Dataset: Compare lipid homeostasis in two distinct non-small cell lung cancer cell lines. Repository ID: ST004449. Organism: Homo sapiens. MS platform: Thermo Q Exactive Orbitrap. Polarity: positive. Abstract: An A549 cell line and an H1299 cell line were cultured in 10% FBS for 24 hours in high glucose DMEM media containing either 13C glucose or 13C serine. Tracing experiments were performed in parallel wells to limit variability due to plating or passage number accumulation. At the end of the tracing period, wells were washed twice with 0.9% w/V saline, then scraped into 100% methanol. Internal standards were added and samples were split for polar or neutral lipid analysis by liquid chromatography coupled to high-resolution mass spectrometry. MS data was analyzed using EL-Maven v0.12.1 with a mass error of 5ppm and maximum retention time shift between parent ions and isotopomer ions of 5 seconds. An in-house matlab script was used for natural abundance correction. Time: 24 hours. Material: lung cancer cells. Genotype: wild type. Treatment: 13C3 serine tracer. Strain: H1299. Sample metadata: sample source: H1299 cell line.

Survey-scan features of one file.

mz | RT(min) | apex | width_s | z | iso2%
778.5744 | 13.35 | 7.4e5 | 7 | 1 | -
601.5190 | 13.35 | 6.5e5 | 5 | 1 | -
721.6111 | 13.35 | 2.3e5 | 5 | - | -
1511.0800 | 13.35 | 2.2e5 | 3 | - | -
720.6083 | 13.35 | 2.1e5 | 4 | - | -
535.3666 | 13.35 | 2.1e5 | 16 | - | -
945.7446 | 13.35 | 2.1e5 | 5 | - | -
1477.1391 | 13.35 | 2.0e5 | 4 | - | -
738.5413 | 13.36 | 5.7e5 | 8 | - | -
910.6396 | 13.36 | 5.6e5 | 5 | - | -
972.7713 | 13.36 | 5.3e5 | 13 | - | -
915.5941 | 13.36 | 4.2e5 | 4 | - | -
878.8170 | 13.36 | 2.2e5 | 3 | - | -
578.5220 | 13.36 | 1.7e5 | 5 | - | -
683.5969 | 13.37 | 7.9e5 | 6 | 1 | -
938.2858 | 13.37 | 6.1e5 | 4 | 1 | 49
1580.1629 | 13.37 | 4.6e5 | 8 | - | -
714.5874 | 13.37 | 3.9e5 | 8 | 1 | -
818.5664 | 13.37 | 3.7e5 | 5 | - | -
960.6541 | 13.37 | 3.4e5 | 4 | - | -
835.7576 | 13.37 | 3.3e5 | 15 | - | -
943.6273 | 13.37 | 3.2e5 | 5 | 1 | -
780.5903 | 13.38 | 1.3e6 | 7 | 1 | -
839.7531 | 13.38 | 2.6e5 | 12 | - | -
514.2855 | 13.38 | 2.5e5 | 7 | - | -
579.5349 | 13.38 | 2.4e5 | 5 | - | -
726.5048 | 13.38 | 2.3e5 | 6 | - | -
566.5509 | 13.38 | 2.1e5 | 5 | - | -
565.5664 | 13.38 | 1.8e5 | 6 | - | -
753.5879 | 13.39 | 8.4e5 | 5 | 1 | -
601.4863 | 13.39 | 3.3e5 | 12 | - | -
941.2842 | 13.39 | 3.0e5 | 3 | - | -
531.4620 | 13.39 | 2.0e5 | 9 | - | -
741.4582 | 13.39 | 1.9e5 | 4 | - | -
710.5924 | 13.40 | 1.4e6 | 5 | 1 | 39
1619.1827 | 13.40 | 7.7e5 | 4 | - | -
1502.1520 | 13.40 | 7.3e5 | 9 | 1 | -
1581.1680 | 13.40 | 5.6e5 | 8 | - | -
1606.1788 | 13.40 | 4.3e5 | 6 | - | -
548.5399 | 13.40 | 3.0e5 | 5 | - | -
916.5970 | 13.40 | 2.3e5 | 4 | - | -
516.4254 | 13.40 | 1.8e5 | 9 | - | -
1578.1421 | 13.40 | 1.7e5 | 4 | - | -
560.5010 | 13.41 | 1.1e6 | 5 | 1 | -
562.5076 | 13.41 | 5.2e5 | 4 | - | -
756.5892 | 13.41 | 2.7e5 | 3 | - | -
706.5391 | 13.42 | 7.4e5 | 16 | - | -
723.6607 | 13.42 | 5.5e5 | 4 | 1 | -
1266.8495 | 13.42 | 2.5e5 | 2 | - | -
1556.1628 | 13.42 | 1.1e6 | 6 | 1 | 54
827.4838 | 13.42 | 6.1e5 | 5 | 2 | -
551.5029 | 13.42 | 5.6e5 | 3 | 1 | -
822.5401 | 13.42 | 4.9e5 | 10 | - | -
812.5566 | 13.42 | 4.3e5 | 4 | 1 | -
1490.1520 | 13.42 | 4.3e5 | 5 | 1 | -
973.7754 | 13.42 | 3.8e5 | 18 | 1 | -
1607.1813 | 13.42 | 3.6e5 | 3 | - | -
777.5477 | 13.42 | 3.2e5 | 6 | - | -
830.5899 | 13.42 | 2.3e5 | 6 | - | -
880.8326 | 13.42 | 2.1e5 | 8 | - | -
722.5868 | 13.42 | 2.0e5 | 4 | - | -
669.4321 | 13.42 | 1.8e5 | 6 | - | -
755.5785 | 13.42 | 1.7e5 | 3 | - | -
668.6178 | 13.43 | 5.4e5 | 6 | - | -
752.5192 | 13.43 | 4.8e5 | 5 | 1 | -
664.5274 | 13.43 | 4.6e5 | 5 | - | -
830.6362 | 13.43 | 4.4e5 | 10 | 1 | -
530.4775 | 13.43 | 4.3e5 | 4 | - | -
838.7484 | 13.43 | 4.0e5 | 8 | - | -
502.4981 | 13.43 | 3.4e5 | 6 | - | -
1520.1060 | 13.43 | 3.0e5 | 6 | - | -
954.8484 | 13.43 | 2.9e5 | 13 | 1 | -
831.5921 | 13.43 | 2.7e5 | 12 | - | -
668.4285 | 13.43 | 2.6e5 | 7 | 2 | -
1087.3132 | 13.43 | 1.8e5 | 5 | - | -
815.9917 | 13.44 | 1.1e6 | 7 | 2 | -
768.5910 | 13.44 | 8.6e5 | 2 | - | -
661.9421 | 13.44 | 4.7e5 | 3 | - | -
1339.8833 | 13.44 | 3.6e5 | 7 | - | -
1630.9786 | 13.44 | 3.2e5 | 6 | 1 | -
806.9878 | 13.44 | 2.6e5 | 9 | 2 | -
814.5346 | 13.44 | 2.4e5 | 6 | - | -
670.4451 | 13.45 | 7.9e5 | 6 | 2 | -
1496.0481 | 13.45 | 3.8e5 | 4 | 1 | -
1179.8369 | 13.45 | 3.7e5 | 8 | - | -
944.7400 | 13.45 | 2.4e5 | 7 | - | -
1194.8185 | 13.46 | 1.4e6 | 7 | 1 | 30
816.9952 | 13.46 | 8.9e5 | 7 | 2 | -
769.5904 | 13.46 | 7.1e5 | 6 | - | -
607.5085 | 13.46 | 6.2e5 | 5 | 1 | -
1452.1368 | 13.46 | 5.3e5 | 4 | 1 | -
1521.1094 | 13.46 | 5.3e5 | 5 | 1 | -
940.6819 | 13.46 | 3.5e5 | 10 | - | -
1501.1023 | 13.46 | 3.0e5 | 3 | - | -
1551.1582 | 13.46 | 2.9e5 | 5 | - | -
589.5190 | 13.46 | 2.6e5 | 5 | - | -
1466.1035 | 13.46 | 2.4e5 | 4 | - | -
724.9975 | 13.46 | 1.8e5 | 3 | - | -
615.1796 | 13.46 | 1.7e5 | 4 | - | -
602.4890 | 13.46 | 1.7e5 | 11 | - | -
